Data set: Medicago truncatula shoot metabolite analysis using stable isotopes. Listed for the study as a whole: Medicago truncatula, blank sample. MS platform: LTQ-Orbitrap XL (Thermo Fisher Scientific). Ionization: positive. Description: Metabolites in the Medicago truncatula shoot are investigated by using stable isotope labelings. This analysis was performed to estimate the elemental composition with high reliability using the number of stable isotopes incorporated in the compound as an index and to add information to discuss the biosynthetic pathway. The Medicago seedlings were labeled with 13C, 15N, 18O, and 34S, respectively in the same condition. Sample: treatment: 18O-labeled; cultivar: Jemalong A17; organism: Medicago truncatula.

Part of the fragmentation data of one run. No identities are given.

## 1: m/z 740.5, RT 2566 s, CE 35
    (599.5;999)

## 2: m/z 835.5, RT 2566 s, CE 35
    (313.3;274)
    (335.3;237)
    (561.4;175)
    (562.3;180)
    (573.6;406)
    (574.5;574)
    (591.4;362)
    (592.3;519)
    (691.7;195)
    (692.7;179)
    (799.7;208)
    (800.5;251)
    (817.2;507)
    (818.3;999)

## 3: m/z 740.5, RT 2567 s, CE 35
    (599.5;999)

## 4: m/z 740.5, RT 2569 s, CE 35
    (599.5;999)

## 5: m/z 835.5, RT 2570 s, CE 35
    (313.4;564)
    (314.3;320)
    (335.5;472)
    (561.3;541)
    (562.3;393)
    (573.8;553)
    (574.6;781)
    (591.3;508)
    (592.4;694)
    (692.8;420)
    (746.1;331)
    (800.4;291)
    (817.6;473)
    (818.3;999)

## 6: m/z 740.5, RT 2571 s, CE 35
    (599.5;999)

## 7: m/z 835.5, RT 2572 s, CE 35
    (313.2;271)
    (335.4;239)
    (551.4;222)
    (561.4;203)
    (562.3;221)
    (573.5;277)
    (574.5;413)
    (591.5;562)
    (592.4;436)
    (692.8;211)
    (800.3;192)
    (816.7;195)
    (817.3;561)
    (818.4;999)

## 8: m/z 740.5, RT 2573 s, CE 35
    (599.5;999)

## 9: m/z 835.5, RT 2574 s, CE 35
    (313.3;394)
    (314.4;270)
    (335.2;470)
    (561.3;279)
    (562.3;430)
    (573.4;359)
    (574.5;646)
    (591.6;554)
    (592.4;529)
    (692.8;373)
    (693.8;318)
    (799.6;344)
    (817.4;614)
    (818.3;999)

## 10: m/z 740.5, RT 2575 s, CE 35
    (599.5;999)

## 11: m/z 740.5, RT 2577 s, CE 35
    (599.5;999)

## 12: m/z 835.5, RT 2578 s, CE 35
    (313.3;343)
    (314.4;189)
    (335.3;250)
    (539.4;187)
    (561.2;315)
    (573.5;344)
    (574.6;615)
    (591.5;351)
    (592.5;643)
    (692.7;319)
    (693.6;343)
    (800.6;282)
    (817.4;726)
    (818.3;999)

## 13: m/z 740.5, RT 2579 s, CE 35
    (599.5;999)

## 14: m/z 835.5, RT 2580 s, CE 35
    (261.3;259)
    (313.3;362)
    (335.3;209)
    (336.4;241)
    (561.3;234)
    (562.4;281)
    (573.5;436)
    (574.5;459)
    (591.4;468)
    (592.5;461)
    (799.4;331)
    (800.5;302)
    (817.4;471)
    (818.3;999)

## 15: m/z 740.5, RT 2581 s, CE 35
    (599.5;999)

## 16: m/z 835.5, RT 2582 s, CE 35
    (313.4;278)
    (314.4;205)
    (525.3;267)
    (561.3;185)
    (562.4;335)
    (573.5;196)
    (574.6;577)
    (592.3;569)
    (692.8;284)
    (693.7;363)
    (799.5;213)
    (800.3;307)
    (817.3;495)
    (818.2;999)

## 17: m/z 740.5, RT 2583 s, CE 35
    (599.5;999)

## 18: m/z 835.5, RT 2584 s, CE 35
    (313.4;436)
    (314.4;266)
    (561.3;382)
    (573.8;317)
    (574.5;623)
    (591.3;280)
    (592.3;717)
    (693.1;380)
    (693.9;216)
    (790.6;222)
    (799.6;255)
    (800.4;367)
    (817.4;624)
    (818.5;999)

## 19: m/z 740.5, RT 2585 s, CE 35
    (599.5;999)

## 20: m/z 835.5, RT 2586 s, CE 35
    (313.4;719)
    (314.5;264)
    (335.4;298)
    (561.4;357)
    (562.4;293)
    (573.4;417)
    (574.5;702)
    (591.3;366)
    (592.4;970)
    (692.7;340)
    (799.6;424)
    (800.6;281)
    (817.2;611)
    (818.2;999)

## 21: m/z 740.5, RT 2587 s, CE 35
    (599.5;999)

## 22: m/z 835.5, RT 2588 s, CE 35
    (313.5;316)
    (314.4;233)
    (562.4;227)
    (573.6;278)
    (574.5;543)
    (591.4;475)
    (592.4;542)
    (692.7;352)
    (693.5;307)
    (694.6;229)
    (746.4;306)
    (799.9;296)
    (817.3;712)
    (818.4;999)

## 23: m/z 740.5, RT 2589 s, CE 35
    (599.5;999)

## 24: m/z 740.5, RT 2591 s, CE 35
    (599.5;999)

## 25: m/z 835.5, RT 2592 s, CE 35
    (313.3;235)
    (335.4;360)
    (573.8;188)
    (574.6;544)
    (591.4;229)
    (592.4;275)
    (691.9;211)
    (692.7;151)
    (693.7;297)
    (789.7;206)
    (799.4;199)
    (800.4;200)
    (817.4;306)
    (818.3;999)

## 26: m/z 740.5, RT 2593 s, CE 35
    (599.4;999)

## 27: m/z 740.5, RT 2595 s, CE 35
    (599.5;999)

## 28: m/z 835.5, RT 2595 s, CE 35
    (313.4;485)
    (314.5;224)
    (335.3;256)
    (336.4;218)
    (561.2;333)
    (562.3;184)
    (574.6;715)
    (591.3;359)
    (592.4;461)
    (692.8;672)
    (800.5;352)
    (816.9;386)
    (817.6;387)
    (818.3;999)

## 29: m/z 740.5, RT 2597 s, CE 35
    (599.5;999)

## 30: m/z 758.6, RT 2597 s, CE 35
    (476.5;178)
    (478.5;440)
    (480.5;187)
    (496.5;561)
    (497.6;404)
    (502.7;999)
    (503.5;690)
    (504.5;280)
    (575.6;226)
    (597.5;154)
    (618.5;344)
    (662.5;158)
    (732.7;206)
    (742.4;435)

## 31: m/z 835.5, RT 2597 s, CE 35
    (313.4;223)
    (314.4;126)
    (335.2;323)
    (336.4;157)
    (561.2;159)
    (562.3;205)
    (573.4;201)
    (574.5;389)
    (591.3;192)
    (592.4;582)
    (692.6;173)
    (693.4;246)
    (817.2;256)
    (818.3;999)

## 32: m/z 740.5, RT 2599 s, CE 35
    (599.5;999)

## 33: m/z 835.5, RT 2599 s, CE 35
    (313.3;291)
    (335.3;263)
    (336.3;266)
    (561.3;213)
    (562.3;342)
    (573.4;448)
    (574.5;646)
    (591.4;451)
    (592.4;516)
    (692.7;255)
    (790.6;211)
    (800.4;250)
    (817.5;732)
    (818.4;999)

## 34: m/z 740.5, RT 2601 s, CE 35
    (599.5;999)

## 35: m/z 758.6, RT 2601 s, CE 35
    (307.3;341)
    (461.4;327)
    (478.4;342)
    (479.5;658)
    (496.5;999)
    (497.4;960)
    (502.8;733)
    (503.5;947)
    (505.4;367)
    (619.1;514)
    (701.0;339)
    (741.2;915)
    (742.0;363)
    (742.7;407)

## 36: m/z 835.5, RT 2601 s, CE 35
    (313.3;244)
    (335.3;245)
    (561.3;195)
    (562.4;392)
    (573.7;266)
    (574.5;348)
    (591.3;209)
    (592.4;487)
    (692.8;246)
    (693.7;227)
    (790.6;321)
    (800.5;366)
    (817.4;487)
    (818.4;999)

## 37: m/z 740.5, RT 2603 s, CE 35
    (599.5;999)

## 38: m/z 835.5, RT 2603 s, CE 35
    (313.4;271)
    (314.3;222)
    (335.3;219)
    (336.2;364)
    (539.6;187)
    (562.3;254)
    (573.4;228)
    (574.6;784)
    (592.3;819)
    (692.9;344)
    (693.6;338)
    (800.4;322)
    (817.3;281)
    (818.4;999)

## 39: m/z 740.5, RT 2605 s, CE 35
    (599.5;999)

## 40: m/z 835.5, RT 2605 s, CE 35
    (313.3;247)
    (335.4;295)
    (539.7;234)
    (562.3;261)
    (573.7;245)
    (574.6;572)
    (591.5;414)
    (592.3;559)
    (692.7;386)
    (746.2;207)
    (789.5;203)
    (800.5;375)
    (817.4;573)
    (818.4;999)

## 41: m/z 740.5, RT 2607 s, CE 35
    (599.4;999)

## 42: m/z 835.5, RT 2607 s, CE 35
    (261.2;158)
    (313.3;347)
    (314.4;214)
    (335.3;245)
    (561.4;255)
    (562.4;318)
    (573.5;509)
    (574.5;633)
    (591.1;397)
    (592.2;760)
    (693.4;226)
    (799.4;177)
    (817.3;658)
    (818.3;999)

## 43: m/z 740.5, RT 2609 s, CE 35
    (599.5;999)

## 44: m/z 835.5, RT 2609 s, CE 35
    (313.3;381)
    (314.4;266)
    (335.4;238)
    (561.4;213)
    (562.4;216)
    (573.7;170)
    (574.6;403)
    (591.3;235)
    (592.4;746)
    (692.8;325)
    (693.7;277)
    (800.4;270)
    (817.1;338)
    (818.4;999)

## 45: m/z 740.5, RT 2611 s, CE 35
    (599.4;999)

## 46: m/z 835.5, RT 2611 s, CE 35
    (313.5;220)
    (335.4;329)
    (336.4;289)
    (561.3;182)
    (562.4;279)
    (573.5;347)
    (574.5;654)
    (592.4;721)
    (692.8;237)
    (693.7;182)
    (694.5;188)
    (800.6;255)
    (817.4;331)
    (818.2;999)

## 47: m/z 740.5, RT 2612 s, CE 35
    (599.5;999)

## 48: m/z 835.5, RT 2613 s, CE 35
    (313.2;304)
    (335.5;296)
    (573.9;363)
    (574.6;609)
    (591.5;312)
    (592.5;547)
    (692.1;218)
    (693.0;247)
    (694.6;216)
    (782.5;264)
    (790.6;230)
    (800.2;250)
    (817.3;394)
    (818.3;999)

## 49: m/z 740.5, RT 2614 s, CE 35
    (599.5;999)

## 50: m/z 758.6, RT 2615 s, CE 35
    (296.7;235)
    (465.5;406)
    (478.3;457)
    (479.7;423)
    (496.5;703)
    (497.4;696)
    (502.9;240)
    (503.7;999)
    (535.4;823)
    (551.6;264)
    (575.5;482)
    (617.4;266)
    (667.3;258)
    (741.4;561)

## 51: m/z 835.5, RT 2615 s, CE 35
    (313.4;285)
    (335.3;307)
    (539.4;308)
    (561.6;247)
    (562.4;301)
    (573.4;202)
    (574.5;561)
    (591.3;274)
    (592.3;660)
    (691.7;250)
    (692.8;319)
    (800.5;307)
    (817.6;377)
    (818.4;999)

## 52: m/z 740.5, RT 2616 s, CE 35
    (599.5;999)

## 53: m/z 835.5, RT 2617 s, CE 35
    (313.3;415)
    (314.4;332)
    (335.3;366)
    (336.3;295)
    (562.4;434)
    (573.5;514)
    (574.6;699)
    (591.3;574)
    (592.4;999)
    (692.7;602)
    (693.7;378)
    (800.4;429)
    (817.4;901)
    (818.4;852)

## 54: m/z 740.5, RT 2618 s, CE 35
    (599.5;999)

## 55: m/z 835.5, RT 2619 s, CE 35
    (313.4;399)
    (314.4;249)
    (335.4;312)
    (539.4;316)
    (561.2;290)
    (562.3;365)
    (573.5;402)
    (574.5;846)
    (591.2;642)
    (592.3;824)
    (693.7;296)
    (800.4;437)
    (817.3;732)
    (818.3;999)

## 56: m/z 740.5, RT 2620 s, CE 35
    (599.5;999)

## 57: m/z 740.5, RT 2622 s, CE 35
    (599.5;999)

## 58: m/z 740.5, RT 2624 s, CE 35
    (599.5;999)

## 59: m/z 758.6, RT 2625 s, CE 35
    (465.3;809)
    (466.4;220)
    (478.5;110)
    (479.5;157)
    (496.5;182)
    (497.4;87)
    (502.7;169)
    (503.5;248)
    (535.4;999)
    (536.4;148)
    (655.0;85)
    (661.6;91)
    (742.0;158)
    (750.9;84)

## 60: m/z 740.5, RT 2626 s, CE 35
    (599.5;999)

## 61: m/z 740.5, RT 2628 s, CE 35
    (599.5;999)

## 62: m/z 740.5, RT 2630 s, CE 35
    (599.5;999)

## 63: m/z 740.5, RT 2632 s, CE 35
    (599.5;999)

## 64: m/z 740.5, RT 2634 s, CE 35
    (599.5;999)

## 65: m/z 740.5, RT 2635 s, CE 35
    (599.5;999)

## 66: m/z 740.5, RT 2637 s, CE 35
    (599.5;999)

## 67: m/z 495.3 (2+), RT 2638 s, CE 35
    (345.7;23)
    (389.6;28)
    (430.7;999)
    (431.5;37)
    (477.3;21)
    (486.7;500)
    (564.3;26)
    (860.5;120)

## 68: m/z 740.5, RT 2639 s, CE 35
    (599.5;999)

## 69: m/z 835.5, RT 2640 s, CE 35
    (261.4;272)
    (313.4;475)
    (314.4;390)
    (335.4;335)
    (561.4;574)
    (562.4;401)
    (573.8;424)
    (574.6;743)
    (591.5;651)
    (592.4;653)
    (692.8;342)
    (800.5;396)
    (817.6;866)
    (818.4;999)

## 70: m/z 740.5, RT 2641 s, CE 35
    (599.5;999)

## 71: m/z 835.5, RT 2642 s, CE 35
    (313.4;294)
    (335.4;269)
    (539.3;219)
    (561.3;376)
    (562.4;193)
    (573.5;303)
    (574.6;539)
    (591.4;280)
    (592.5;709)
    (692.9;293)
    (781.9;211)
    (800.4;245)
    (817.2;584)
    (818.2;999)

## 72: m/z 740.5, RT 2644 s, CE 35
    (599.5;999)

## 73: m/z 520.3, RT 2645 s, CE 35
    (184.1;999)
    (502.4;677)

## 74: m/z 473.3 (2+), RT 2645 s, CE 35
    (408.8;999)
    (409.5;31)
    (464.7;448)
    (816.4;184)

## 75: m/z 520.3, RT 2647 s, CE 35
    (184.1;999)
    (502.4;695)

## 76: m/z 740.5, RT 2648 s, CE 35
    (599.5;999)

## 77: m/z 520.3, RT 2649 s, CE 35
    (184.1;999)
    (502.4;675)

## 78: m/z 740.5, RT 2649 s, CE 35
    (599.5;999)

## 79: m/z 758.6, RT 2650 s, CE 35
    (443.2;343)
    (461.6;446)
    (478.6;539)
    (495.8;322)
    (496.5;456)
    (502.7;898)
    (503.6;557)
    (575.7;429)
    (614.5;351)
    (700.0;593)
    (713.1;335)
    (722.9;473)
    (739.2;999)
    (740.4;749)

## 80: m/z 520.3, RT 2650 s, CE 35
    (184.1;999)
    (502.5;667)

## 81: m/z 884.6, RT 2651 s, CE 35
    (277.3;62)
    (309.1;28)
    (321.2;30)
    (353.0;37)
    (397.2;22)
    (441.3;27)
    (755.3;46)
    (779.3;27)
    (823.3;38)
    (867.3;999)

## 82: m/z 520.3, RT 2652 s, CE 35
    (184.1;999)
    (502.4;634)

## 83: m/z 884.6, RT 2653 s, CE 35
    (277.3;72)
    (309.2;27)
    (321.3;34)
    (353.0;40)
    (441.0;24)
    (485.2;24)
    (755.2;31)
    (779.3;38)
    (823.3;36)
    (866.7;83)
    (867.4;999)

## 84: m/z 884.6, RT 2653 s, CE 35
    (277.3;62)
    (309.2;28)
    (321.2;29)
    (353.1;25)
    (397.2;25)
    (441.1;22)
    (755.3;37)
    (779.3;29)
    (823.3;37)
    (867.3;999)
    (868.4;155)

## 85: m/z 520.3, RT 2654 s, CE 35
    (184.1;999)
    (502.4;628)

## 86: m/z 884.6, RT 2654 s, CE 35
    (277.2;63)
    (321.2;33)
    (353.2;27)
    (441.1;24)
    (485.2;23)
    (755.2;36)
    (779.3;34)
    (823.2;40)
    (867.3;999)

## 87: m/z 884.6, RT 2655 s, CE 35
    (277.3;62)
    (309.1;21)
    (321.2;35)
    (353.1;27)
    (397.1;22)
    (755.2;42)
    (779.3;22)
    (823.3;27)
    (867.3;999)
    (868.4;141)

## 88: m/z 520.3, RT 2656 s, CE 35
    (184.1;999)
    (502.5;579)

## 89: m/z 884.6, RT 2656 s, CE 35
    (277.2;70)
    (309.1;21)
    (321.2;37)
    (353.2;31)
    (397.1;22)
    (441.1;22)
    (485.2;20)
    (755.3;48)
    (779.3;26)
    (823.5;28)
    (867.2;999)

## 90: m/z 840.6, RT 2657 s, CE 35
    (277.3;63)
    (309.1;25)
    (321.3;32)
    (353.2;35)
    (397.1;25)
    (441.1;21)
    (579.3;34)
    (613.5;101)
    (614.6;49)
    (711.3;41)
    (779.3;47)
    (823.3;999)

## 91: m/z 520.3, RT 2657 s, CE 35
    (184.1;999)
    (502.4;672)
